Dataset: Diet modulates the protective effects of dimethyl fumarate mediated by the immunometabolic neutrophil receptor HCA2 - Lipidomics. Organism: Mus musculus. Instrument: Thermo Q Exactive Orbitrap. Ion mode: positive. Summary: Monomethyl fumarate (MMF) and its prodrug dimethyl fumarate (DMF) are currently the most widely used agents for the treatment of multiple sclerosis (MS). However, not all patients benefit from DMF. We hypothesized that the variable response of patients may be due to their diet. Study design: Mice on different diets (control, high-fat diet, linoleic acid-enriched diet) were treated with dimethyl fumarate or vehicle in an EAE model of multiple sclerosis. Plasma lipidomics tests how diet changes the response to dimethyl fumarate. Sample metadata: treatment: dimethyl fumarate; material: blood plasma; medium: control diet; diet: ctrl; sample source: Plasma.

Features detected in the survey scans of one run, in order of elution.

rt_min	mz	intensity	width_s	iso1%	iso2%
19.76	1747.4720	5.2e6	19	130	-
19.76	991.7139	4.0e6	14	60	82
19.76	1797.4890	3.8e6	17	126	-
19.76	1874.5230	3.2e6	11	51	-
19.76	959.7865	2.4e6	27	-	-
19.76	920.8460	2.0e6	11	-	-
19.76	844.8224	1.8e6	16	58	-
19.76	1904.4828	1.3e6	30	-	-
19.76	1929.4882	1.0e6	22	81	-
19.76	1011.8095	8.5e5	14	-	-
19.76	844.8056	7.6e5	22	-	-
19.76	919.8103	7.3e5	16	-	-
19.76	1899.5293	6.8e5	28	-	-
19.81	891.6823	5.4e6	25	47	29
19.81	1697.4566	4.1e6	16	100	62
19.81	1048.8277	1.8e6	25	49	-
19.81	892.7925	1.2e6	11	-	-
19.81	1079.6722	1.1e6	22	-	-
19.85	571.4708	9.4e6	14	36	-
19.85	827.7120	7.4e6	19	43	17
19.90	917.6965	1.1e7	11	54	-
19.90	938.7915	7.4e6	14	41	27
19.90	969.7121	5.4e6	27	-	-
19.90	888.7661	3.0e6	14	37	-
19.90	1105.6839	2.9e6	16	-	-
19.90	914.7781	2.6e6	16	77	-
19.90	1027.7728	2.5e6	16	48	-
19.90	913.7230	2.3e6	25	-	-
19.90	369.3504	1.7e6	11	-	-
19.90	959.6838	1.1e6	19	82	-
19.90	617.5123	8.4e5	22	-	-
19.94	896.8620	9.9e6	16	67	-
19.94	1723.4712	8.6e6	25	127	-
19.94	958.7846	4.3e6	25	-	-
19.94	1906.4978	1.4e6	27	-	-
19.94	871.8703	1.2e6	22	-	-
19.94	780.7072	1.1e6	19	-	-
19.94	256.2987	5.3e5	70	-	-
19.99	1854.4673	9.3e6	11	102	89
19.99	1824.5090	7.4e6	11	-	-
19.99	1849.5223	7.2e6	11	150	-
19.99	649.5185	6.2e6	25	50	-
19.99	1876.5365	5.6e6	14	73	-
19.99	1880.4864	4.5e6	11	132	-
19.99	806.7224	4.4e6	16	50	-
19.99	871.8454	3.9e6	22	-	-
19.99	988.8073	3.4e6	14	52	-
19.99	1019.7296	3.0e6	14	-	-
19.99	871.6864	2.7e6	22	-	-
19.99	987.8128	2.6e6	14	-	-
19.99	871.8284	2.2e6	22	-	-
19.99	994.7159	2.1e6	11	-	-
19.99	931.7658	1.9e6	19	-	-
19.99	1767.4460	1.7e6	16	-	-
19.99	913.7780	1.7e6	25	-	-
19.99	1902.5475	1.5e6	14	-	-
19.99	535.4712	1.2e6	16	-	-
19.99	1761.4899	1.2e6	16	-	-
20.03	943.7001	4.0e6	11	-	-
20.03	967.7149	3.8e6	14	72	-
20.03	962.7952	3.6e6	14	62	-
20.03	837.6943	3.2e6	16	55	-
20.03	1049.8969	2.3e6	14	78	-
20.03	984.7976	1.4e6	24	-	-
20.03	918.8088	1.1e6	33	-	-
20.08	863.7092	1.1e7	14	56	23
20.08	561.4869	4.7e6	14	26	-
20.08	1742.4433	3.3e6	11	118	68
20.08	587.5020	3.2e6	19	-	-
20.08	1716.4260	2.8e6	11	124	79
20.08	1787.5030	8.7e5	16	-	-
20.08	1173.6731	8.3e5	22	-	-
20.12	1003.7706	8.3e6	14	65	-
20.12	889.7257	7.2e6	11	63	22
20.12	1075.9151	3.4e6	16	75	-
20.12	1768.4556	2.7e6	11	124	-
20.12	939.7394	2.1e6	11	79	-
20.12	1712.4769	1.8e6	14	-	-
20.12	1739.4961	1.8e6	14	-	-
20.12	1794.4707	1.7e6	11	103	-
20.17	978.7582	1.0e7	16	-	-
20.17	1853.5433	5.6e6	16	60	-
20.17	964.8080	5.0e6	11	-	-
20.17	943.7125	4.5e6	10	-	-
20.17	1858.4990	4.3e6	29	85	-
20.17	1878.5566	4.2e6	11	43	-
20.17	995.7292	3.8e6	13	77	-
20.17	1883.5050	2.7e6	16	61	-
20.17	1763.5051	2.0e6	11	-	-
20.17	986.7023	1.4e6	22	-	-
20.17	1789.5166	1.1e6	11	-	-
20.17	1002.8319	1.0e6	11	-	-
20.22	521.4558	1.1e7	10	40	-
20.22	1699.4751	1.0e7	10	114	-
20.22	960.7993	6.7e6	26	80	-
20.22	768.7074	4.9e6	10	-	-
20.22	799.6782	4.7e6	10	-	-
20.22	966.8125	2.1e6	13	-	-
20.30	523.4719	9.6e6	16	34	-
20.30	847.6735	9.0e6	8	-	-
20.30	847.8429	8.1e6	10	-	-
20.30	979.7732	7.8e6	21	-	-
20.30	1705.5120	5.4e6	13	-	-
20.30	888.7804	3.3e6	10	-	-
20.30	867.6796	3.3e6	8	-	-
20.34	837.7332	4.7e6	8	-	-
20.34	915.7405	1.7e6	29	-	-
20.39	914.7940	6.6e6	15	50	-
20.39	893.7011	5.4e6	18	62	-
20.39	941.8145	2.9e6	21	-	-
20.43	1829.5515	1.1e7	16	115	-
20.43	650.5218	9.4e6	13	-	-
20.47	1835.5056	9.8e6	16	157	-
20.47	1855.5658	5.4e6	19	102	-
20.47	945.7135	4.6e6	18	73	-
20.47	919.7097	4.2e6	32	-	-
20.47	1860.5141	4.1e6	16	81	-
20.51	563.5031	1.1e7	13	40	-
20.51	561.4872	1.1e7	10	-	-
20.51	1720.4576	7.7e6	10	125	-
20.51	808.7392	7.7e6	16	47	-
20.51	839.7102	7.1e6	13	53	-
20.51	1026.8472	6.1e6	13	84	-
20.51	980.7729	5.1e6	26	-	-
20.51	1690.4919	4.5e6	10	-	-
20.51	537.4875	3.0e6	11	-	-
20.51	1723.4756	2.3e6	11	-	-
20.51	535.4713	2.0e6	10	-	-
20.56	1746.4736	7.9e6	10	122	-
20.56	1767.5342	7.9e6	14	129	-
20.56	1772.4894	7.2e6	8	-	-
20.56	1077.9292	6.7e6	16	87	35
20.56	589.5186	6.0e6	16	46	-
20.56	966.8230	4.4e6	11	-	-
20.56	965.8244	4.0e6	13	-	-
20.56	997.7427	3.5e6	11	-	-
20.56	653.5490	2.9e6	13	-	-
20.56	1749.4877	2.7e6	11	-	-
20.61	651.5339	1.1e7	16	50	-
20.61	962.8156	7.7e6	16	67	-
20.61	1051.9142	6.0e6	16	65	-
20.61	954.8294	3.7e6	16	-	-
20.61	920.7187	3.4e6	19	-	-
20.65	1717.5154	9.6e6	14	79	-
20.65	1704.5082	7.7e6	9	-	-
20.65	981.7884	4.2e6	21	78	-
20.70	1834.5886	1.1e7	18	-	-
20.70	796.7367	1.0e7	13	44	-
20.70	849.6891	7.8e6	21	-	-
20.78	874.9013	1.0e7	18	-	-
20.78	874.6477	7.1e6	10	-	-
20.78	1695.5252	3.2e6	18	-	-
20.82	916.8098	9.1e6	13	53	-
20.82	947.7266	5.0e6	15	-	-
20.82	895.7170	4.8e6	18	-	-
20.86	1719.5349	1.1e7	13	91	76
20.86	1003.8487	7.2e6	24	-	-
20.91	1814.5340	1.1e7	11	118	79
20.91	1745.5535	9.1e6	18	-	-
20.91	964.8321	8.0e6	14	53	-
20.91	1747.5611	6.6e6	11	-	-
20.91	1771.5673	6.3e6	8	-	-
20.91	1840.5433	4.9e6	24	-	-
20.91	1835.5930	4.4e6	21	123	80
20.91	921.7298	2.4e6	11	-	-
20.95	591.5344	8.2e6	10	-	-
20.95	565.5179	4.0e6	10	-	-
21.00	941.8343	8.6e6	24	-	-
21.00	1004.8624	7.9e6	18	58	-
21.00	1812.6052	5.6e6	21	-	-
21.00	1065.9329	4.5e6	18	-	-
21.00	702.6178	3.7e6	15	-	-
21.04	918.8228	1.1e7	10	-	-
21.04	1748.5671	4.1e6	13	71	-
21.04	313.2730	1.8e6	47	-	-
21.08	1553.3273	3.7e6	13	-	-
21.12	885.7892	1.1e7	15	-	-
21.12	1523.3676	9.5e6	10	88	-
21.12	1813.6123	9.3e6	10	-	-
21.12	1795.5645	5.8e6	10	-	-
21.12	1819.5711	4.5e6	10	-	-
21.12	897.7318	3.7e6	21	-	-
21.12	966.8460	3.3e6	24	83	-
21.12	1754.5319	1.4e6	15	-	-
21.16	1079.9450	5.4e6	29	85	-
21.16	960.8043	4.3e6	19	-	-
21.21	1402.2178	4.8e6	16	-	-
21.21	617.5490	4.6e6	14	38	-
21.21	663.4538	1.6e6	62	-	-
21.26	895.7716	1.1e7	14	74	24
21.26	287.2728	1.0e7	11	-	-
21.26	1347.1813	9.6e6	8	-	-
21.26	591.5348	9.2e6	14	35	14
21.26	981.8658	7.6e6	32	-	-
21.26	273.2573	6.6e6	11	-	-
21.26	257.2259	6.2e6	11	-	-
21.26	259.2416	5.8e6	11	-	-
21.26	313.2884	5.4e6	11	-	-
21.26	869.7594	4.0e6	14	-	-
21.26	1053.9311	1.7e6	19	-	-
